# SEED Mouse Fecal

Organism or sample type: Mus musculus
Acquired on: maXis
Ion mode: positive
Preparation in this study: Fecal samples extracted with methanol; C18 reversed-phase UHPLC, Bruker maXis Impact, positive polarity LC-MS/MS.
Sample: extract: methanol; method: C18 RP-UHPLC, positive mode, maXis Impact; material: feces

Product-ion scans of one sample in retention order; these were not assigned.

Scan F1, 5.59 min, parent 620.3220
540.0082 100
477.9918 38
558.0189 29
230.0435 25
393.9718 21
620.3204 20
475.9940 19
455.9901 17
413.9777 12
415.9745 11
617.3590 11
331.9557 10
541.0111 10
351.9632 6

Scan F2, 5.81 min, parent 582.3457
146.0605 100
192.0662 57
174.0554 55
147.0641 11
175.0587 7
193.0689 6
355.2643 6
162.0557 5
128.0499 4

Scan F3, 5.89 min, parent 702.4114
333.1830 100
334.1850 26
287.1759 11
474.2619 11
587.3504 5
229.1565 5
446.2681 5
116.0718 4
699.3587 4

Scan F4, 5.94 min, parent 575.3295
271.1819 100
299.1771 50
319.1854 30
272.1837 20
158.0977 13
172.1176 12
300.1793 12
412.2639 12
229.1557 11
347.1803 10
206.1025 10
116.0701 7
124.1113 7
162.0554 6

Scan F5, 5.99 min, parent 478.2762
271.1816 100
158.0967 45
124.1124 20
272.1851 19
206.1003 13
184.0741 13
172.1161 9
449.2607 8
299.1760 8
159.1006 7
431.2504 7
149.0966 5
283.2029 5
319.1863 5

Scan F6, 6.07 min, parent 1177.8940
357.2811 100
358.2842 55
375.2913 38
785.5975 29
786.6008 17
339.2702 13
376.2948 10
359.2872 7
767.5868 6
787.6051 4
393.3020 4

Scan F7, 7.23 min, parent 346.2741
346.2745 100
345.2363 13

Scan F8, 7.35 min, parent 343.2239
343.2238 100
341.2683 34
123.0431 9
255.1229 4
209.0802 3
197.1132 2

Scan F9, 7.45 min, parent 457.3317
457.3304 100
165.0913 33
321.2776 13
179.0711 13
183.0631 12
123.0812 12
197.0798 11
149.0973 10
149.1329 9
121.0637 9
209.0801 9
109.1007 8
284.1266 8
121.1005 8

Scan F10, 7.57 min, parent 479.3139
479.3150 100
237.1108 15
123.0430 15
137.0575 12
195.1011 10
191.0702 10
193.0844 10
209.0800 9
179.0691 9
187.0385 8
181.0844 8
295.1227 8
477.2498 7
295.1478 7

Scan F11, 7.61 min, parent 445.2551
377.2682 100
378.2684 26
443.3351 26
123.0422 25
223.0958 13
197.0796 13
90.9762 12
255.1206 12
151.0767 12
167.0703 11
195.1013 10
181.0873 8
325.2064 8
237.1122 8

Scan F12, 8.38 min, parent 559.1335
559.1331 100
557.3643 63
123.0408 20
181.0820 15
557.4131 15
137.0551 13
195.0986 12
197.0774 11
311.1495 9
255.1176 9
251.1270 9
253.1453 9
153.0511 8
557.2916 8

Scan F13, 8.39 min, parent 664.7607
664.7628 100
137.0565 9
211.0940 7
123.0425 7
662.4218 6
255.1195 6
197.0755 6
251.1257 6
663.0129 5
661.4476 5
235.1313 5
325.1669 5
177.0868 4
237.1129 4

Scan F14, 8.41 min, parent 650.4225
650.4179 100
137.0571 15
123.0422 12
647.4806 11
337.2349 9
255.1216 7
648.4210 7
197.0770 7
309.1331 7
133.0852 6
329.1589 6
237.1111 6
211.0931 6
253.1009 6

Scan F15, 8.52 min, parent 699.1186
699.1197 100
209.0790 6
137.0579 6
123.0407 5
226.9490 5
253.1065 4
223.0927 3
195.1005 3
337.1661 2
385.1741 2
251.1271 2
311.1820 2
133.0863 2
293.1353 2

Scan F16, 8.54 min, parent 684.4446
684.4454 100
123.0424 6
682.8334 5
181.0847 5
209.0786 4
179.0668 4
197.0780 3
682.6289 3
267.1214 3
89.0605 3
293.1759 3
682.4525 3
219.0975 3
271.1169 3

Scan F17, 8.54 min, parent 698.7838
698.7857 100
123.0427 12
195.0969 7
253.1032 6
237.1110 5
213.1103 5
323.1479 5
193.0817 4
209.0783 4
211.0932 4
271.1163 4
251.1260 4
327.1837 4
343.1696 4

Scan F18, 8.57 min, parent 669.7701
669.7685 100
668.1759 5
123.0411 3
237.1087 3
311.1523 3
667.9305 2
137.0588 2
209.0800 2
667.4553 2
667.4111 2
153.0538 2
235.1294 2
133.0861 2
271.1179 2

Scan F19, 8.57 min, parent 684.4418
684.4461 100
682.4283 11
181.0846 11
682.6835 7
123.0399 6
177.0894 6
133.0871 6
237.1103 6
295.1480 6
255.1226 6
682.8275 5
137.0576 5
277.1393 5
197.0755 5

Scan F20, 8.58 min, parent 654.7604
654.7579 100
123.0430 5
237.1079 4
652.4073 4
193.0851 4
652.0661 4
137.0560 3
653.0787 3
133.0886 3
267.1210 3
181.0835 3
351.1792 3
279.1199 3
265.1058 3

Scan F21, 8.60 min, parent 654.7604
654.7571 100
197.0796 6
137.0571 5
237.1104 5
652.4052 5
123.0426 4
211.0941 4
209.0770 4
193.0835 4
239.1277 3
251.1247 3
123.0795 3
223.0931 3
653.0094 3

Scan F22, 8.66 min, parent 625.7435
623.0330 100
622.0295 78
625.7413 33
624.0331 18
540.0063 16
541.0068 11
477.9864 10
393.9715 6
475.9904 5
558.0155 5

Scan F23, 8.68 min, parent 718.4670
718.4670 100
123.0414 3
715.4445 3
310.9265 2
195.0999 2
184.8895 2
209.0790 2
197.0781 2
313.1247 2
715.0529 2
181.0816 2
89.0610 2
207.0974 2
715.7903 2

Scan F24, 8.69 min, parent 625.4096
622.0296 100
623.0323 23
540.0074 12
625.4066 7
477.9903 6
558.0186 4

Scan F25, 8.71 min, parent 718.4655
718.4653 100
123.0415 8
715.4592 4
137.0578 4
209.0782 3
716.7841 3
703.4585 3
211.0967 3
181.0827 3
715.2571 3
716.2141 3
237.1090 2
705.4448 2
197.0764 2

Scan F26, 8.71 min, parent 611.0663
611.0679 100
200.9525 20
123.0422 14
137.0570 10
209.0777 8
197.0800 8
195.0993 7
251.1241 7
609.1784 7
237.1096 6
336.9265 6
609.3194 6
253.1393 6
255.1199 4

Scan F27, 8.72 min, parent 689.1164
689.1154 100
123.0413 4
197.0812 3
686.4336 3
226.9522 2
133.0860 2
685.6337 2
355.2603 2
687.4383 2
309.1675 2
686.6871 2
686.7592 2
89.0614 2
687.5905 2

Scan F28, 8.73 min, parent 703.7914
703.7896 100
226.9501 7
197.0761 3
137.0573 3
367.1759 3
700.9767 3
133.0859 3
688.7777 2
701.4807 2
445.3684 2
193.0859 2
295.1555 2
213.1070 2
89.0608 2

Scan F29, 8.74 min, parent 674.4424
674.4388 100
671.4244 6
123.0428 5
200.9537 5
671.7511 4
671.6749 4
672.7548 3
672.4275 3
237.1062 3
671.9329 3
197.0788 2
672.9258 2
670.9494 2
672.0833 2

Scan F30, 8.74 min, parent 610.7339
610.7318 100
200.9522 43
137.0578 23
221.1151 17
195.0995 15
123.0408 12
223.0925 10
307.1913 10
181.0842 10
193.0823 9
336.9270 9
251.1216 9
592.1199 9
351.1798 9

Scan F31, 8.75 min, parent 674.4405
674.4392 100
200.9521 6
671.4519 6
123.0414 4
672.5825 3
672.1808 3
253.1052 2
672.0931 2
670.9559 2
671.7481 2
137.0582 2
672.4233 2
671.3566 2
671.6727 2

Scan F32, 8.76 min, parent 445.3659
445.3669 100
443.3481 12
123.0405 9
237.1106 6
255.1194 5
123.0831 5
181.0844 4
209.0788 4
239.1305 4
283.1142 3
163.0727 3
165.0501 3
251.1275 3
95.0874 3

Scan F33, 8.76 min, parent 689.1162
689.1154 100
685.9390 6
686.4363 6
687.4333 4
123.0410 4
355.2654 4
197.0794 3
686.9467 3
686.6851 3
686.0912 3
385.1839 3
686.2103 3
137.0563 3
209.0782 3

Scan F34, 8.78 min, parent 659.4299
659.4293 100
657.0753 4
657.4097 4
657.3812 3
137.0585 3
656.7366 3
209.0772 3
181.0838 2
657.4963 2
313.1615 2
369.1972 2
353.1940 2
195.0989 2
197.0803 2

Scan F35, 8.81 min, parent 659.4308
659.4280 100
123.0397 7
181.0844 6
657.3662 4
657.4711 4
657.0793 4
657.4096 3
655.9309 3
209.0786 3
255.1200 3
195.0996 3
223.0927 3
197.0787 3
177.0873 3

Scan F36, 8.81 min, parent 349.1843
349.1827 100
291.1505 9
123.0809 8
293.1375 7
237.1079 7
342.7259 6
347.2645 6
347.2175 6
347.1785 6
277.1399 5
291.1244 5
261.1837 5
179.0659 5

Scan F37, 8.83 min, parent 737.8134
737.8120 100
735.9681 3
123.0401 3
734.4778 2
735.0606 2
181.0850 2
734.2270 2
197.0779 2
735.4919 2
735.7929 2
226.9474 2
734.8557 2
734.7286 2
722.7165 1

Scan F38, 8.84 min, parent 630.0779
630.0762 100
331.1046 24
123.0421 10
343.1025 10
627.7214 8
329.1581 7
332.1052 7
255.1186 6
627.3951 6
628.3884 5
137.0574 5
333.1120 4
179.0677 4
251.1282 4

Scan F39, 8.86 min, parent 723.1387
723.1369 100
123.0410 3
720.4496 2
89.0603 2
719.7075 2
195.0970 2
137.0570 1
721.4728 1
295.1557 1
133.0868 1
207.1001 1
200.9520 1
721.2830 1
181.0823 1

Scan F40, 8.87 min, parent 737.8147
737.8122 100
735.4766 5
123.0413 4
734.2092 4
693.7821 4
137.0564 3
736.1246 3
726.4694 3
181.0830 3
693.4495 3
253.1042 3
726.0646 3
722.8088 2
734.8046 2

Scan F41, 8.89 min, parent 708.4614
708.4623 100
123.0416 4
706.4490 2
197.0807 2
706.1082 2
706.7814 2
329.1545 1
211.0980 1
705.4517 1
235.1294 1
89.0592 1
255.1176 1
706.9442 1
87.0453 1

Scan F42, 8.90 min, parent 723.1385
723.1382 100
719.9608 4
123.0415 4
197.0794 4
720.4612 3
686.4490 3
708.4520 3
89.0572 3
686.9521 3
329.1566 3
721.4714 3
133.0847 3
181.0842 2
721.2858 2

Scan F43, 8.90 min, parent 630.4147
630.4128 100
628.6493 53
628.4048 40
628.8998 30
123.0406 19
355.0711 18
181.0814 17
331.1000 12
197.0773 11
617.6440 10
226.9505 10
251.1294 9
329.1577 9
195.1008 9

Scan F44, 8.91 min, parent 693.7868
693.7862 100
691.4435 4
692.0926 2
211.0953 2
690.7497 2
691.6456 2
123.0419 2
691.0379 2
691.2427 2
209.0787 2
221.1143 2
223.0955 1
137.0578 1
197.0805 1

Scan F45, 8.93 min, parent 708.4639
708.4614 100
123.0423 6
706.4478 4
200.9513 3
253.1413 3
706.6165 3
195.0992 3
705.4407 2
181.0814 2
706.1279 2
706.2766 2
705.8464 2
197.0777 2
293.1450 2

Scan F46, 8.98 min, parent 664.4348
664.4354 100
661.4193 4
197.0787 3
123.0418 3
661.4884 2
165.0524 2
291.1558 2
200.9557 2
661.7396 2
181.0844 2
255.1177 2
662.0255 2
662.4586 2
133.0864 2

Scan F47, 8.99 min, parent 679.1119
679.1094 100
676.1848 14
200.9510 11
676.4305 10
675.9304 7
123.0417 7
665.1775 6
676.9312 5
677.4385 4
197.0784 4
677.4876 4
209.0783 3
677.1736 3
223.0924 3

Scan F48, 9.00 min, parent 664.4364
664.4357 100
123.0413 6
237.1109 3
661.8110 3
346.7885 3
271.1194 3
193.0861 2
197.0798 2
195.0948 2
661.4846 2
662.4321 2
209.0783 2
181.0812 2
251.1225 2

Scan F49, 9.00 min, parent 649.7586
649.7598 100
123.0415 6
647.4814 5
647.0687 4
646.7387 4
647.4161 4
137.0547 3
237.1116 3
235.1281 3
197.0804 3
307.1444 3
345.1474 3
255.1187 3
311.1504 3

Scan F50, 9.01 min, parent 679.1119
679.1077 100
200.9510 22
123.0415 9
665.1744 9
676.1780 8
676.4337 8
675.9313 8
677.4412 6
193.0826 6
664.9263 6
677.4870 6
336.9274 5
195.0954 5
267.1180 5

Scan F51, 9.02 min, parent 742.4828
742.4839 100
123.0412 3
740.8699 2
740.4662 2
200.9520 2
181.0848 2
740.3086 2
740.7976 2
137.0583 2
740.6763 2
740.1328 2
740.9673 1
336.9256 1
237.1099 1

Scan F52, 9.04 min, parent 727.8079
727.8087 100
726.2176 5
725.7904 2
725.9648 2
725.4656 2
123.0427 2
320.8628 2
255.1174 2
237.1111 2
725.1181 1
195.0973 1
329.1529 1
184.8864 1
351.1845 1

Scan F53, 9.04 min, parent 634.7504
634.7498 100
632.4025 41
632.1562 31
631.9033 29
632.6546 23
633.1490 11
123.0414 11
632.9052 8
294.8642 7
329.1608 6
197.0782 5
251.1317 5
632.4918 5
137.0587 5

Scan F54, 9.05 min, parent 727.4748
727.4753 100
725.9670 3
181.0827 2
255.1227 2
724.2107 2
711.4521 2
137.0572 2
133.0866 2
388.8464 2
295.1520 2
723.9642 2
123.0405 1
179.1033 1
329.1559 1

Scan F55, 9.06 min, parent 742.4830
742.4835 100
740.4737 8
740.9765 5
123.0408 4
740.8702 4
200.9533 4
253.1012 4
740.2614 3
137.0559 3
740.6413 3
255.1188 2
698.7964 2
740.7270 2
133.0851 2

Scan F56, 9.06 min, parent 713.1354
713.1335 100
711.4500 4
711.2513 2
123.0417 2
181.0821 2
237.1096 2
710.1089 2
710.4550 2
209.0800 1
133.0857 1
702.4526 1
211.0950 1
255.1186 1
329.1540 1

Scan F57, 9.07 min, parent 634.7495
634.7484 100
632.1536 61
632.4033 49
631.9043 36
632.6569 28
123.0410 17
632.9089 13
226.9494 11
633.1510 9
621.3996 7
621.1480 6
253.1057 6
329.1563 5
181.0816 5

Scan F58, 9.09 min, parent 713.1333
713.1333 100
711.4478 5
711.2451 3
123.0401 3
710.1132 2
195.0975 2
133.0861 1
711.3445 1
311.1443 1
193.0835 1
702.4355 1
137.0578 1
181.0816 1
381.1845 1

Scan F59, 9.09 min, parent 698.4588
698.4561 100
181.0848 4
209.0783 3
695.7702 3
226.9497 2
197.0775 2
123.0418 2
682.4237 2
251.1226 2
89.0618 2
695.4440 2
158.9641 2
184.8858 2
223.0906 2

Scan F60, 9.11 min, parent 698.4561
698.4558 100
123.0411 3
226.9511 3
237.1086 2
197.0779 2
311.1480 2
209.0779 1
307.1521 1
251.1220 1
695.4390 1
683.4511 1
679.4217 1
686.9306 1
271.1154 1
